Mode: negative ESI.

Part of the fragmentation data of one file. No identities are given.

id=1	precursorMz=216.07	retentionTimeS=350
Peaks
1) 126.0920 = 0.02
2) 130.0330 = 0.03
3) 138.0926 = 0.06
4) 170.0823 = 0.05
5) 182.0823 = 1.00
6) 216.0704 = 0.16
//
